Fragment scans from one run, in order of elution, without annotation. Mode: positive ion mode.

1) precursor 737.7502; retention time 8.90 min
737.7463: 100
702.5828: 2
650.6483: 5
632.6360: 18
579.5353: 4
432.2850: 1
264.2692: 4
88.1134: 25

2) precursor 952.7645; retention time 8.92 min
952.7639: 100
935.7288: 8
867.7112: 10
768.5682: 1
653.4698: 8
577.5296: 6
575.5081: 9
337.2766: 3
59.0627: 4

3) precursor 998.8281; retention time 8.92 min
998.8362: 100
995.6148: 3
938.5956: 3
913.6472: 4
446.3764: 1
445.3780: 3
429.3610: 1
88.1132: 6

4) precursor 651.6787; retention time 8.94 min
633.6369: 100
615.6314: 10
265.2726: 19
264.2689: 24

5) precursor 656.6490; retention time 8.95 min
639.4412: 10
621.5882: 19
621.4121: 31
608.6469: 8
591.3761: 48
579.3292: 15
549.2888: 10
495.4384: 15
467.4047: 16
439.3752: 100
411.3454: 11
383.3141: 19
309.0419: 35
297.0063: 9

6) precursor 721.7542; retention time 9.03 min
721.7555: 46
704.5810: 30
686.6278: 10
686.6054: 10
686.5402: 12
634.6468: 15
580.5334: 31
451.2141: 7
370.3533: 98
369.3531: 100
336.2250: 12
317.2021: 10
88.1140: 17
59.0635: 22

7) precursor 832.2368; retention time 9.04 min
832.2362: 100
600.4990: 2
503.0937: 4
429.0916: 1
415.0418: 1
400.9828: 2
355.0696: 25
341.0227: 2
295.1034: 2
281.0512: 9
281.0342: 1
221.0807: 4
207.0255: 2
184.0732: 7

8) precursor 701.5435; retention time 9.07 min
701.5451: 100
333.2044: 15
184.0732: 3

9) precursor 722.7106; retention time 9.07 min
722.7130: 100
607.5760: 18
581.5372: 10
575.5037: 18
561.4908: 16
521.4624: 11
477.4000: 11
463.3788: 16
451.3813: 14
449.3610: 22
425.3619: 41
423.3506: 10
369.3526: 29
59.0645: 15

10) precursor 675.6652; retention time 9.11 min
675.6646: 14
640.6279: 100
360.3507: 22

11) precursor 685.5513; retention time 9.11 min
685.5499: 100
552.5021: 14
524.4706: 20
523.4835: 13
496.4357: 44
495.4427: 19
468.4137: 57
467.4084: 54
440.3883: 31
439.3786: 26
412.3550: 36
411.3457: 43
369.3574: 15
369.3391: 14

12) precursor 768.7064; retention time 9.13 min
709.5135: 43
686.6700: 14
686.6127: 9
681.5903: 14
681.5388: 14
627.5584: 9
627.5428: 18
627.5239: 23
585.5273: 9
579.5338: 39
310.3109: 29
184.0722: 100
102.1295: 50
88.1148: 17

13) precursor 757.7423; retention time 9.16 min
757.7411: 100
740.5245: 7
697.5936: 62
696.5870: 10
398.2984: 4
360.3513: 4
338.2484: 17
337.2470: 34
185.0701: 4
184.0722: 11
100.1126: 30
83.0835: 3

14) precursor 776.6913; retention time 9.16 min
776.6879: 100
716.4726: 8
640.6223: 1
591.3656: 4
477.3410: 1
445.2010: 1
184.0765: 3
88.1134: 20

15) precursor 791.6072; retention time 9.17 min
791.6130: 100
732.4902: 2
184.0730: 2
102.1265: 2
88.1120: 1

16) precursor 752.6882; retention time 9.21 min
752.6951: 100
611.5273: 7
546.4764: 1
392.2827: 6
369.3555: 6
365.1604: 10
88.1133: 26
59.0615: 3

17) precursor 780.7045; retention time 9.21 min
763.6483: 20
745.6349: 43
721.4727: 42
641.6190: 12
640.6478: 21
597.4880: 37
577.5168: 100
551.4825: 26
549.4802: 17
507.4021: 12
475.3172: 12
184.0717: 38
102.1302: 17
88.1110: 20

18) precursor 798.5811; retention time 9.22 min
780.7371: 15
575.4951: 9
391.2856: 100
149.0195: 5

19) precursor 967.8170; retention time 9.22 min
967.8223: 100
949.8426: 7
932.7957: 14
932.7468: 1
880.7408: 4
880.7102: 25
685.5705: 6
184.0724: 13
88.1187: 1

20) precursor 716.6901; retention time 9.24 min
716.6901: 100
699.4781: 2
601.5283: 2
600.4989: 3
445.2071: 2
413.2975: 2
184.0794: 1
88.1105: 1
59.0881: 1
59.0628: 15

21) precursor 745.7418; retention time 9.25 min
745.7405: 100
743.2263: 4
727.7528: 3
687.5678: 14
604.5485: 12
545.4488: 5
369.3516: 15
185.0726: 3
184.0745: 4
88.1124: 41
88.0774: 3

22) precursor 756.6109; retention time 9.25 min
756.6013: 100
754.1962: 2
696.5817: 26
416.3202: 1
397.2907: 2
337.2426: 22
184.0685: 2

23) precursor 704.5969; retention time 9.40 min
704.5966: 21
687.5958: 8
687.5708: 71
687.5397: 7
369.3492: 100
319.2259: 67
184.0813: 6
131.0823: 5
121.0669: 5

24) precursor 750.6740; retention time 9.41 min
750.6735: 100
575.5037: 3
561.4861: 1
549.4950: 1
491.4135: 1
477.3921: 3
453.3954: 4
451.3801: 1
88.1136: 23

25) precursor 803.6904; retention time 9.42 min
718.6011: 23
413.2659: 100
301.1510: 4
184.0733: 4

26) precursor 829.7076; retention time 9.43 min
793.6148: 18
770.4485: 100
769.5681: 9
769.5458: 45
744.6105: 45
685.5391: 26
184.0851: 18
184.0724: 73
59.0587: 15

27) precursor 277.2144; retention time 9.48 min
235.1832: 12
227.1991: 30
223.1539: 6
222.9173: 24
217.0397: 89
180.9764: 5
158.9896: 10
158.0163: 40
157.0202: 100
156.9310: 30
98.9771: 90
97.9918: 12
62.9862: 22

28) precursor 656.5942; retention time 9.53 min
656.5897: 37
639.5646: 21
639.4230: 6
621.4050: 4
591.4089: 4
591.3734: 26
439.3782: 21
383.3264: 9
369.3555: 100
325.0456: 4
309.0477: 19
271.2188: 4
233.2197: 5
147.1153: 4

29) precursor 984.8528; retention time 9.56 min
984.8510: 100
967.7513: 10
967.7068: 11
949.8214: 5
926.7853: 2
899.8030: 2
899.7310: 2
897.6789: 4
769.6447: 2
673.5342: 6
621.4771: 4
601.5306: 13
445.3627: 2
88.1156: 8

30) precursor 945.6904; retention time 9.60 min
945.7003: 100
910.8149: 7
909.8035: 1
873.6783: 2
863.6510: 3
691.4738: 4

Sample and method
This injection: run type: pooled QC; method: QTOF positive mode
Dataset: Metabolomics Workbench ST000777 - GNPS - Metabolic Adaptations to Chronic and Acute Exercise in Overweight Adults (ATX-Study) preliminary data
